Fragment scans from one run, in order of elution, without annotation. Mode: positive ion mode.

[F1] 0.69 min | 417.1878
DOMINANT (above 40% of base peak) at m/z 148.1123.
INTERMEDIATE (10-40%) at m/z 176.1069,175.1235,149.1165.
MINOR (below 10%) at m/z 381.1699,363.1547,315.1329,226.1245,191.1177,189.1049,177.1072,166.0859,149.0243,148.0801,146.0966,138.0541,134.0965,120.0770.

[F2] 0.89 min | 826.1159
DOMINANT (above 40% of base peak) at m/z 622.0300.
INTERMEDIATE (10-40%) at m/z 623.0309,205.0963,188.0706.
MINOR (below 10%) at m/z 189.0752.

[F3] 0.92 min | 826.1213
DOMINANT (above 40% of base peak) at m/z 622.0285.
INTERMEDIATE (10-40%) at m/z 623.0328,205.0970,188.0707.
MINOR (below 10%) at m/z 189.0723.

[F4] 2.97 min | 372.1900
DOMINANT (above 40% of base peak) at m/z 321.0755,295.0959,293.0815,291.1626,131.1284.
INTERMEDIATE (10-40%) at m/z 372.1870,296.1026,278.0587,277.0844,267.1016,235.0752,157.1091,114.1028.
MINOR (below 10%) at m/z 322.0767,294.0872,263.0730,201.0551,98.0614.

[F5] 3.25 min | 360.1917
DOMINANT (above 40% of base peak) at m/z 292.0673,291.0649,266.0903,265.0848,131.1287.
INTERMEDIATE (10-40%) at m/z 293.0760,277.1590,276.1581,264.1031,264.0732,263.0688,247.0769,235.0748,219.0793,171.0441,158.1119,157.1090,114.1036.

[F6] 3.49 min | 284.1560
DOMINANT (above 40% of base peak) at m/z 265.0875,263.0695,235.0766,147.1250.
INTERMEDIATE (10-40%) at m/z 266.0939,264.0755,247.0740,237.0901,236.0804,219.0821,207.0806,191.0845,173.1020,171.0455,144.0563,130.0987.
MINOR (below 10%) at m/z 248.0783,143.0470.

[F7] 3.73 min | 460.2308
DOMINANT (above 40% of base peak) at m/z 184.0735.
INTERMEDIATE (10-40%) at m/z 426.2219,312.1215,299.1149,256.0976,201.1221,104.1069.
MINOR (below 10%) at m/z 394.2049,383.2025,354.1649,326.1304,313.1241,239.0914,229.1186,222.0914,202.1194,185.0749,86.0984.

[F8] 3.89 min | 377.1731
DOMINANT (above 40% of base peak) at m/z 359.1599.
INTERMEDIATE (10-40%) at m/z 360.1588,313.1516,120.0825.
MINOR (below 10%) at m/z 357.1424,319.1656,313.1226,281.0975,257.0928,229.1550,215.0798,211.0868,210.0946,195.0909,188.0737,170.0625,169.0747,70.0638.

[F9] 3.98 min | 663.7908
DOMINANT (above 40% of base peak) at m/z 622.0286.
INTERMEDIATE (10-40%) at m/z 623.0288,159.0914.
MINOR (below 10%) at m/z 661.3073,624.0280,540.0114,481.2349,477.9909,177.0530.

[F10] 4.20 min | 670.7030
DOMINANT (above 40% of base peak) at m/z 623.0339,622.0296.
MINOR (below 10%) at m/z 667.1851,624.0327,621.9434,540.0001,268.0851,226.1160,173.0901.

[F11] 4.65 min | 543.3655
DOMINANT (above 40% of base peak) at m/z 423.3021.
INTERMEDIATE (10-40%) at m/z 525.3523,507.3454,489.3279,471.3222,453.3124,443.3240,441.3096,435.2983,424.3056,326.2484,176.1065,150.0899.
MINOR (below 10%) at m/z 508.3469,472.3290,454.3187,345.2904,215.1791.

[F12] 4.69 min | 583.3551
DOMINANT (above 40% of base peak) at m/z 583.3572,463.3142.
INTERMEDIATE (10-40%) at m/z 558.0196,464.3166,421.3016.
MINOR (below 10%) at m/z 547.3334,465.3261,433.3066,422.3074.

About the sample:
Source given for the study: food metagenome
MS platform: maXis
Setting: solid material, frozen
Material: Grain_mixture_only_brewing
Food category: food_source_plant
Extract: ethanol-water (19:1)
Method: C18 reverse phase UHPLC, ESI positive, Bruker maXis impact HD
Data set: GFOP - Food - Beverage - Data set 1
Repository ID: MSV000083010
